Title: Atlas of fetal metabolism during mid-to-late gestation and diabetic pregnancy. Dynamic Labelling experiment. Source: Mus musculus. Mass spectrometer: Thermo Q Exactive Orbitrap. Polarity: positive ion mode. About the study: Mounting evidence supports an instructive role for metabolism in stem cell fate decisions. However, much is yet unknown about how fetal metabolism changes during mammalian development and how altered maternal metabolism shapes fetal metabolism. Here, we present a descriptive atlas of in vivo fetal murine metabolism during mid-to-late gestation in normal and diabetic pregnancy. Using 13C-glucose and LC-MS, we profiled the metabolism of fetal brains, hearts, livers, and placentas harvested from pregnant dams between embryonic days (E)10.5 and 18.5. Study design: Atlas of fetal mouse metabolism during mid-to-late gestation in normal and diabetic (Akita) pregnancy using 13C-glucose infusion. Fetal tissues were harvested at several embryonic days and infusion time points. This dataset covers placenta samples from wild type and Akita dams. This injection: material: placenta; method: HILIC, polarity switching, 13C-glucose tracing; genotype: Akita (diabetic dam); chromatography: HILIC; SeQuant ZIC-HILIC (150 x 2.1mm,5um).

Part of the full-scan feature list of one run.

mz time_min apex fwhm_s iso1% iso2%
273.0360 8.80 4.3e4 20 19 -
261.1202 8.80 3.2e4 92 - -
220.9246 8.80 2.0e4 72 - -
244.0783 8.80 1.8e4 14 - -
116.1434 8.80 1.4e4 24 - -
181.0079 8.80 1.4e4 31 - -
144.9927 8.80 1.3e4 41 - -
335.0099 8.80 1.2e4 14 - -
252.9920 8.80 1.2e4 17 - -
284.8878 8.80 8.9e3 65 - -
274.9740 8.80 8.4e3 17 - -
236.0805 8.80 6.9e3 31 - -
112.1188 8.80 4.1e3 34 - -
193.0943 8.86 5.6e4 31 - -
262.1500 8.86 3.0e4 14 - -
85.0288 8.86 1.6e4 27 - -
122.0811 8.86 1.5e4 867 - -
880.1781 8.86 1.5e4 38 - -
338.1432 8.86 1.4e4 44 - -
319.1601 8.86 1.2e4 24 - -
647.1148 8.86 1.1e4 24 - -
708.2524 8.86 1.1e4 31 - -
303.0462 8.86 1.1e4 28 - -
100.0395 8.86 5.5e3 51 - -
226.1067 8.86 4.0e3 27 - -
144.9818 8.91 7.7e4 158 - -
487.1638 8.91 3.9e4 27 24 -
730.2345 8.91 3.4e4 27 31 -
543.1300 8.91 2.3e4 24 - -
880.4639 8.91 1.8e4 37 - -
286.9893 8.91 1.2e4 17 - -
121.9660 8.91 1.1e4 182 - -
505.1744 8.91 1.1e4 21 - -
879.6029 8.91 9.2e3 24 - -
879.8897 8.91 8.6e3 34 - -
202.8853 8.91 6.4e3 27 - -
406.2016 8.91 5.9e3 58 - -
103.9556 8.91 5.3e3 37 - -
157.0856 8.91 5.2e3 291 - -
342.1383 8.91 4.9e3 17 - -
105.0700 8.91 3.9e3 28 - -
584.0867 8.97 8.6e4 21 25 12
589.0420 8.97 7.7e4 21 22 12
422.0343 8.97 5.9e4 21 - -
611.0237 8.97 4.0e4 21 24 -
426.9896 8.97 2.6e4 21 - -
186.9115 8.97 2.5e4 62 - -
738.2431 8.97 2.0e4 17 - -
880.3213 8.97 1.7e4 41 - -
567.0602 8.97 1.6e4 14 - -
274.9703 8.97 1.4e4 14 - -
587.0966 8.97 1.3e4 14 - -
404.0936 8.97 1.3e4 14 - -
633.0055 8.97 1.3e4 14 - -
292.9810 8.97 1.1e4 14 - -
590.1066 8.97 1.1e4 14 - -
592.0520 8.97 1.0e4 14 - -
879.7467 8.97 9.6e3 38 - -
129.1384 8.97 5.6e3 17 - -
119.0395 8.97 4.3e3 24 - -
205.1179 9.03 8.4e4 17 - -
618.1964 9.03 4.8e4 21 - -
471.0573 9.03 4.2e4 14 - -
298.0515 9.03 3.7e4 14 - -
102.1279 9.03 3.3e4 28 - -
823.5926 9.03 3.1e4 21 - -
705.9371 9.03 3.0e4 24 - -
465.0493 9.03 2.5e4 14 - -
706.5095 9.03 2.3e4 21 - -
618.4464 9.03 2.3e4 17 - -
988.3115 9.03 2.1e4 21 - -
823.4261 9.03 1.9e4 21 118 -
988.5119 9.03 1.7e4 21 - -
493.0389 9.03 1.6e4 14 - -
987.9098 9.03 1.5e4 14 - -
880.0345 9.03 1.1e4 41 - -
234.0641 9.03 5.9e3 27 - -
234.0887 9.03 5.8e3 21 - -
123.9642 9.03 5.3e3 51 - -
151.0863 9.03 4.3e3 24 - -
617.9462 9.08 6.8e4 21 - -
618.0714 9.08 6.2e4 21 - -
617.8208 9.08 5.4e4 21 60 -
706.0799 9.08 5.1e4 17 - -
706.2235 9.08 4.6e4 21 - -
706.3665 9.08 3.9e4 21 - -
289.1608 9.08 2.5e4 17 - -
617.6953 9.08 2.3e4 24 - -
823.9276 9.08 2.0e4 21 - -
988.1118 9.08 1.9e4 21 - -
538.0811 9.08 1.9e4 14 - -
706.6523 9.08 1.6e4 17 - -
116.1069 9.08 1.4e4 34 - -
492.2390 9.08 1.3e4 14 - -
464.2333 9.08 1.3e4 14 - -
191.0528 9.08 5.2e3 14 - -
152.0564 9.14 8.2e4 21 - -
386.0457 9.14 5.1e4 21 - -
408.0277 9.14 1.7e4 14 - -
705.7929 9.14 1.4e4 24 - -
112.1088 9.14 9.1e3 41 - -
424.9580 9.14 7.1e3 14 - -
98.9844 9.20 7.2e4 17 - -
304.9998 9.20 4.0e4 17 - -
243.0733 9.20 4.0e4 27 - -
207.0048 9.20 3.4e4 17 - -
109.0285 9.20 1.9e4 21 - -
145.0968 9.20 1.4e4 31 - -
262.0397 9.20 1.1e4 31 - -
265.0552 9.20 1.0e4 31 - -
278.0628 9.20 1.0e4 14 - -
127.0388 9.26 8.6e4 17 - -
175.0822 9.26 8.1e4 14 - -
225.0151 9.26 6.2e4 17 - -
680.7799 9.26 1.5e4 13 - -
333.0568 9.26 1.3e4 21 - -
140.0104 9.26 1.1e4 14 - -
421.1719 9.26 6.1e3 55 - -
594.6832 9.26 6.0e3 24 - -
291.1541 9.32 8.0e4 17 16 -
295.1490 9.32 4.8e4 13 - -
315.1847 9.32 4.7e4 17 12 -
126.0912 9.32 4.3e4 51 - -
681.2096 9.32 3.9e4 13 - -
573.9468 9.32 3.3e4 21 - -
191.1022 9.32 3.2e4 13 - -
681.3531 9.32 2.5e4 17 - -
680.9235 9.32 2.5e4 21 - -
128.0704 9.32 2.4e4 35 - -
595.9309 9.32 2.3e4 17 36 -
143.1176 9.32 2.1e4 21 - -
794.4093 9.32 2.1e4 13 - -
596.0592 9.32 1.9e4 13 - -
297.1741 9.32 1.7e4 13 - -
794.2433 9.32 1.6e4 21 80 -
681.4963 9.32 1.5e4 14 - -
589.9492 9.32 1.5e4 13 - -
596.3100 9.32 1.4e4 21 - -
273.1435 9.32 1.4e4 13 - -
953.0912 9.32 1.2e4 24 - -
545.9568 9.32 1.2e4 13 - -
611.9312 9.32 1.1e4 17 - -
567.9391 9.32 1.0e4 13 - -
794.7441 9.32 9.6e3 24 - -
567.9670 9.32 8.9e3 13 - -
393.2845 9.32 5.1e3 62 - -
125.0820 9.32 4.5e3 28 - -
343.1906 9.37 5.1e4 14 - -
262.1387 9.37 3.7e4 14 - -
681.0669 9.37 3.0e4 21 - -
176.0372 9.37 2.5e4 17 - -
148.0601 9.37 2.4e4 44 - -
520.2518 9.37 2.0e4 17 - -
112.1081 9.37 1.8e4 91 - -
596.1847 9.37 1.7e4 24 - -
952.8896 9.37 1.1e4 24 - -
112.0757 9.37 9.8e3 45 - -
681.6396 9.37 9.0e3 13 - -
290.0974 9.37 8.7e3 14 - -
189.1231 9.37 8.6e3 31 - -
448.9714 9.37 8.5e3 13 - -
290.1448 9.43 4.6e4 14 - -
192.0497 9.43 2.7e4 17 - -
263.0865 9.43 1.1e4 14 - -
163.0596 9.43 5.6e3 17 - -
667.2263 9.49 4.9e4 27 29 -
325.1117 9.49 4.3e4 24 - -
209.0683 9.49 2.4e4 24 - -
487.1640 9.49 2.3e4 24 - -
649.2163 9.49 2.2e4 24 33 -
621.9427 9.49 1.5e4 27 - -
711.1897 9.49 1.4e4 21 - -
226.9037 9.49 1.2e4 58 - -
242.9065 9.49 1.1e4 62 - -
212.0328 9.49 1.1e4 28 - -
234.0715 9.49 1.1e4 24 - -
809.1650 9.49 9.4e3 21 - -
175.1186 9.49 7.1e3 17 - -
264.8886 9.49 5.1e3 24 - -
993.7047 9.55 9.0e4 17 - -
827.9198 9.55 8.8e4 21 147 -
621.5671 9.55 8.6e4 21 - -
621.1915 9.55 7.9e4 24 71 -
193.0943 9.55 7.5e4 21 8 -
709.6455 9.55 7.2e4 21 46 -
993.3033 9.55 7.0e4 17 30 -
710.5048 9.55 6.4e4 24 - -
304.1605 9.55 6.2e4 17 - -
993.9052 9.55 5.8e4 21 - -
744.0799 9.55 5.1e4 14 27 -
994.1052 9.55 4.3e4 17 - -
236.0722 9.55 4.0e4 44 - -
144.9271 9.55 3.8e4 55 - -
621.0664 9.55 3.8e4 21 - -
621.8177 9.55 3.3e4 17 - -
827.7527 9.55 3.1e4 21 - -
993.1024 9.55 3.1e4 21 - -
831.7502 9.55 2.0e4 17 - -
445.1632 9.55 1.9e4 21 - -
832.0838 9.55 1.3e4 17 - -
